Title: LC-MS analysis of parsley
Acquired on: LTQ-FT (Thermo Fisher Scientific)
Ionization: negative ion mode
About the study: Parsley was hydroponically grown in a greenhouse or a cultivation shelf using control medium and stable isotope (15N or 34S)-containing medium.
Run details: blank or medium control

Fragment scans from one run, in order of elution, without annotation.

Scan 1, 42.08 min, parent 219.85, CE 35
    Peak m/z    Rel. Int.
      174.99            2
      177.96            4
      201.15          100
      202.04           37

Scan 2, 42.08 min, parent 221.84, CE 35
    Peak m/z    Rel. Int.
      107.88            2
      120.98            4
      149.90            4
      175.41            4
      177.00            8
      184.07            2
      203.10           22
      203.86          100
      221.77            9

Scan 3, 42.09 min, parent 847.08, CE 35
    Peak m/z    Rel. Int.
      650.79          100
      756.66           16
      780.38           37
      784.68           29
      800.68           36
      804.72           34
      805.74           16

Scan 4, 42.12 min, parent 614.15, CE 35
    Peak m/z    Rel. Int.
      400.35           21
      517.70           89
      524.88            9
      526.46           19
      539.97           11
      549.89           18
      551.25           38
      553.11           48
      554.72            7
      568.13           12
      570.67           25
      577.93            8
      583.69           45
      585.94           10
      590.73           67
      595.87          100
      597.16            8
      610.10           13

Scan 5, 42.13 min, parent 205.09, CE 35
    Peak m/z    Rel. Int.
      187.06          100

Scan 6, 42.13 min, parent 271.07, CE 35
    Peak m/z    Rel. Int.
       98.29            2
      202.88            3
      225.13          100
      227.16            6
      253.08           13

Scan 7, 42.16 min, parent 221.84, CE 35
    Peak m/z    Rel. Int.
      123.01            3
      176.20            8
      177.08           10
      178.05           13
      203.63          100
      204.69            2

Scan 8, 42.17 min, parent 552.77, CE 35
    Peak m/z    Rel. Int.
      323.36           24
      461.24           64
      477.96           34
      493.17           25
      506.42           53
      507.12          100
      508.76           38
      509.77           66
      517.14           11
      537.90           50
      552.58           33

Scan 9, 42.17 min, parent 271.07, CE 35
    Peak m/z    Rel. Int.
      133.15            3
      183.04            2
      211.19            2
      225.11          100
      227.12            4
      235.09            2
      253.07           36

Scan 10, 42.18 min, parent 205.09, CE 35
    Peak m/z    Rel. Int.
      160.92            2
      187.05          100
      189.09            2

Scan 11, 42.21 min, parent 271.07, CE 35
    Peak m/z    Rel. Int.
      197.14            2
      209.11            7
      225.13          100
      226.94            7
      244.00            2
      253.05           21

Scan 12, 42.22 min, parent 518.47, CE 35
    Peak m/z    Rel. Int.
      181.14           12
      298.82           10
      346.20           14
      398.00           10
      407.17           20
      420.13           16
      421.02           37
      427.84           22
      459.07           32
      473.14           15
      473.89           77
      476.87            9
      482.12           35
      487.15           54
      490.49           33
      500.00          100
      501.07           53
      502.07           20

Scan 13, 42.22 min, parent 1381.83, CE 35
    Peak m/z    Rel. Int.
     1381.38          100

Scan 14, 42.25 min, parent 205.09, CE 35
    Peak m/z    Rel. Int.
      187.08          100
      188.94            2

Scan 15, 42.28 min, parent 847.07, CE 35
    Peak m/z    Rel. Int.
      694.99           34
      800.74           35
      809.77          100
      828.72           53
      832.75           20

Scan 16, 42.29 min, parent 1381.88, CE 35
    Peak m/z    Rel. Int.
     1382.12          100

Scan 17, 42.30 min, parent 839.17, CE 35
    Peak m/z    Rel. Int.
      753.85           21
      756.96           17
      781.83           18
      793.31          100
      818.95           47
      820.65           23
      829.36           39
      830.46           26

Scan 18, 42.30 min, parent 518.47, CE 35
    Peak m/z    Rel. Int.
      197.81           14
      405.33           11
      421.93           31
      426.22           16
      427.99           21
      429.24            7
      432.67           14
      433.50           15
      446.19           53
      449.98          100
      460.92           16
      473.07           13
      474.32           24
      474.93           22
      477.22           16
      499.82           17
      500.97           95
      509.12           96

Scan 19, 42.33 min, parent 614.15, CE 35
    Peak m/z    Rel. Int.
      401.00           13
      479.02          100
      483.99           15
      513.14            8
      516.88           35
      523.65           10
      540.84           15
      553.11           22
      554.31           20
      567.88           54
      568.81            7
      581.83           58
      582.87            9
      589.26           22
      598.80           16
      605.06           41
      606.48           11
      614.52           21

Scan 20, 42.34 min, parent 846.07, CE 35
    Peak m/z    Rel. Int.
      660.17           12
      719.09            9
      772.01            7
      783.78           12
      801.89            5
      818.17           50
      818.97          100
      823.97            9
      846.15            6

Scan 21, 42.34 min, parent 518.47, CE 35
    Peak m/z    Rel. Int.
      248.85           44
      260.99            9
      304.32           11
      371.88           27
      388.54           18
      395.03           23
      429.06           63
      430.14           34
      445.16           23
      450.10           12
      471.00           56
      472.59          100
      474.47           23
      476.55           77
      500.10           33
      500.88           26
      510.79           19

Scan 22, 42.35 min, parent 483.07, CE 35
    Peak m/z    Rel. Int.
      190.88           21
      312.83            4
      320.06            5
      325.10            3
      336.88          100
      392.61            5
      409.84            3
      411.89            3
      422.04            3
      436.23           11
      436.98           17
      438.94           12
      446.08            6
      462.70            6
      463.46            3
      464.97           12
      466.15            4
      482.96            5

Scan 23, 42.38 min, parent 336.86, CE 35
    Peak m/z    Rel. Int.
      103.00            4
      146.83           15
      167.07            2
      190.97          100
      207.19            3
      255.25            3
      262.96            3
      291.11            7
      292.90           80
      318.78           11
      328.46            4

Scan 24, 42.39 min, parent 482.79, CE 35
    Peak m/z    Rel. Int.
      336.27           34
      336.94          100
      369.15            7
      383.08            6
      386.28            4
      392.80           11
      394.47           10
      396.79            4
      408.88            7
      437.09           30
      438.81           18
      439.79            9
      440.88            4
      459.58           11
      464.37           10
      465.02            6
      473.48            5
      474.11            4

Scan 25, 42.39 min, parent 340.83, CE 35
    Peak m/z    Rel. Int.
      185.00            2
      215.12            6
      251.02            3
      255.13            3
      260.90            3
      282.80            3
      294.36           20
      295.11           41
      296.87          100
      312.96            4
      322.96           42
      340.54            6

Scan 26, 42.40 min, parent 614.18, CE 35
    Peak m/z    Rel. Int.
      477.70           33
      501.80           90
      518.28           50
      521.82           85
      552.39           43
      570.84           94
      578.08           98
      578.86          100
      585.58           41
      591.30           34
      595.94           42
      597.00           81

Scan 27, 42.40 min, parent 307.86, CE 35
    Peak m/z    Rel. Int.
      167.21            4
      185.15            4
      200.06            5
      228.62            6
      229.39            4
      235.72            4
      238.76            4
      253.26            3
      261.07           56
      261.99           39
      263.11           26
      264.02          100
      271.65           32
      272.27            4
      287.29           16
      289.25           34
      290.24           10
      291.26            3

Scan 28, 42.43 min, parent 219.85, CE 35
    Peak m/z    Rel. Int.
      183.89            2
      201.12          100
      202.00           40
      203.19            2

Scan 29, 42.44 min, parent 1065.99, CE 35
    Peak m/z    Rel. Int.
      766.44           13
      906.13          100
     1066.00           16

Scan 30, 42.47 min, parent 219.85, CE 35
    Peak m/z    Rel. Int.
      175.01            4
      183.88            2
      201.18          100
      202.03           31
      204.93            2

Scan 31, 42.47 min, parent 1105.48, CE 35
    Peak m/z    Rel. Int.
     1058.76           11
     1086.01          100
     1087.61            8
     1097.66           88
     1105.29           42

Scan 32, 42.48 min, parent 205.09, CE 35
    Peak m/z    Rel. Int.
      160.99            2
      187.10          100

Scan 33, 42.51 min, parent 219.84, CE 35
    Peak m/z    Rel. Int.
      201.10          100
      201.93           50
      203.18            5
      219.73            5

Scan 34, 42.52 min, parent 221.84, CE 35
    Peak m/z    Rel. Int.
      138.87            3
      153.92            3
      177.04           12
      178.05            6
      184.89            8
      201.07            3
      203.25           20
      203.92          100
      204.87            4
      221.75            5

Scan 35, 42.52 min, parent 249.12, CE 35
    Peak m/z    Rel. Int.
      137.05            4
      171.14            5
      184.48            2
      187.12           11
      203.04            4
      204.91            3
      210.81            2
      213.17            8
      231.14          100

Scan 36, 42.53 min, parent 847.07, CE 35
    Peak m/z    Rel. Int.
      530.11           13
      776.48           40
      786.52           16
      794.02           25
      824.53           10
      829.64          100
      833.81           15

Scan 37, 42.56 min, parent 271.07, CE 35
    Peak m/z    Rel. Int.
      198.86            2
      207.14            3
      211.18            3
      225.09          100
      227.05            5
      228.99            2
      235.16            4
      253.12           32
      255.25            5

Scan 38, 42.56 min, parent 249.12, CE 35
    Peak m/z    Rel. Int.
       93.07            2
      171.09            2
      187.18           12
      202.92            3
      204.96            4
      213.02            4
      215.11            3
      221.07            2
      230.51            6
      231.14          100

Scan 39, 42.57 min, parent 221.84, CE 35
    Peak m/z    Rel. Int.
       99.93           10
      123.97            2
      177.22           14
      177.96           10
      185.99            3
      187.22            3
      195.24            6
      201.31           10
      201.93           10
      203.14           10
      203.89          100
      205.06            4
      221.96           15

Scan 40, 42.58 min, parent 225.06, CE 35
    Peak m/z    Rel. Int.
      207.01          100
      208.91            5

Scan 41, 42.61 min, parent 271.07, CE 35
    Peak m/z    Rel. Int.
      186.88            3
      211.11            3
      225.17          100
      227.14            5
      253.02           21

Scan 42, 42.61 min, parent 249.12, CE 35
    Peak m/z    Rel. Int.
       93.02            4
      137.15            3
      184.48            3
      187.19           15
      204.93            7
      212.39            3
      213.11            6
      215.08            3
      231.13          100

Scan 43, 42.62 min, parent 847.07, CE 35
    Peak m/z    Rel. Int.
      627.54            9
      647.57           22
      700.57           81
      756.75           47
      769.17           23
      774.09           22
      778.51           49
      801.15          100

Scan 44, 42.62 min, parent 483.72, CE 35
    Peak m/z    Rel. Int.
      190.89            5
      292.72            8
      336.89          100
      337.88           26
      385.24            4
      392.79           10
      409.74            4
      437.14           19
      438.01            9
      439.34           13
      452.49            7
      459.79            2
      460.90           14
      465.64           15

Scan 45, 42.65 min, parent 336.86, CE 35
    Peak m/z    Rel. Int.
      146.94           21
      190.92          100
      234.88            7
      262.89           13
      269.06            4
      289.02            2
      289.95            5
      291.13           14
      292.94           71
      301.35            5
      307.23            3
      309.42            4
      317.07            4
      318.93            5

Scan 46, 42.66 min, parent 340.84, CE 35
    Peak m/z    Rel. Int.
      240.11            4
      249.11            8
      251.04            6
      253.03            2
      276.44            3
      278.94            3
      284.83            2
      286.28            3
      295.03           72
      296.82          100
      298.12            7
      305.12            4
      322.97           44
      340.79            3

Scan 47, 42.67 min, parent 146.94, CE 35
    Peak m/z    Rel. Int.
      102.90          100

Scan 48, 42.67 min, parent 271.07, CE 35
    Peak m/z    Rel. Int.
      142.99            2
      209.15            2
      225.04          100
      226.95            3
      228.97            3
      252.93           28

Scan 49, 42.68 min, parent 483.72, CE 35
    Peak m/z    Rel. Int.
      336.92          100
      337.89           33
      353.21            5
      365.99            4
      377.13           10
      400.10            9
      415.02            7
      419.20            5
      436.97           31
      437.73           18
      439.26           18
      440.23            6
      455.22            5
      460.31           15
      464.42            6
      465.77           20
      468.97            7
      474.76           16

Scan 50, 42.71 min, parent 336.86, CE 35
    Peak m/z    Rel. Int.
      146.94           15
      190.89          100
      262.83            6
      292.92           64

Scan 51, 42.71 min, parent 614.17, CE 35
    Peak m/z    Rel. Int.
      223.21           23
      467.93           26
      470.48           28
      523.69           18
      524.88           29
      526.18           35
      535.38          100
      541.13           16
      545.73           11
      554.08           27
      558.24           13
      568.54           23
      569.27           14
      569.98           46
      587.99           94
      590.79           22
      596.06           67
      605.28           74

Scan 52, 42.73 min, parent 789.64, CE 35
    Peak m/z    Rel. Int.
      458.31           29
      533.48           56
      642.88           82
      643.79          100
      702.28           35

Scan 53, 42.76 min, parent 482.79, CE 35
    Peak m/z    Rel. Int.
      190.92            5
      292.88            3
      335.93            4
      336.95          100

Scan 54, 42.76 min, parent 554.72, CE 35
    Peak m/z    Rel. Int.
      364.82            2
      408.86           25
      464.82            2
      480.81          100
      497.91            2
      498.60           11
      510.73            5

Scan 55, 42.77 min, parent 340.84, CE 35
    Peak m/z    Rel. Int.
      251.00            3
      294.92           58
      296.91          100
      312.86            6
      322.91           38
      341.00            3

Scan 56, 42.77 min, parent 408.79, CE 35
    Peak m/z    Rel. Int.
      334.89           11
      362.26            2
      363.02            8
      364.85          100
      372.23            2
      390.22            2
      390.97            2

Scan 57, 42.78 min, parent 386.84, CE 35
    Peak m/z    Rel. Int.
      340.85          100
      342.87            4
      358.30            3
      367.42            3
      368.92           22

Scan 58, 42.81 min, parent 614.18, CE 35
    Peak m/z    Rel. Int.
      263.90           26
      321.82           11
      402.08           30
      466.48           12
      469.06           17
      483.23           22
      525.43           17
      554.48           31
      555.63           30
      558.76           17
      567.77           59
      569.53           23
      571.02           40
      577.80           33
      578.79           26
      579.67           60
      596.59          100
      597.28           15

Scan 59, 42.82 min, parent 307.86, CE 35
    Peak m/z    Rel. Int.
      261.09            7
      261.88            4
      263.87          100
      289.13            8

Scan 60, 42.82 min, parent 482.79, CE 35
    Peak m/z    Rel. Int.
      190.93            6
      292.71            3
      336.84          100
      343.34            3
      403.39            2
      419.72            3
      435.61            4
      437.07            3
      438.94            2
      446.17            3
      459.25            5
      464.80            4
      483.01            2
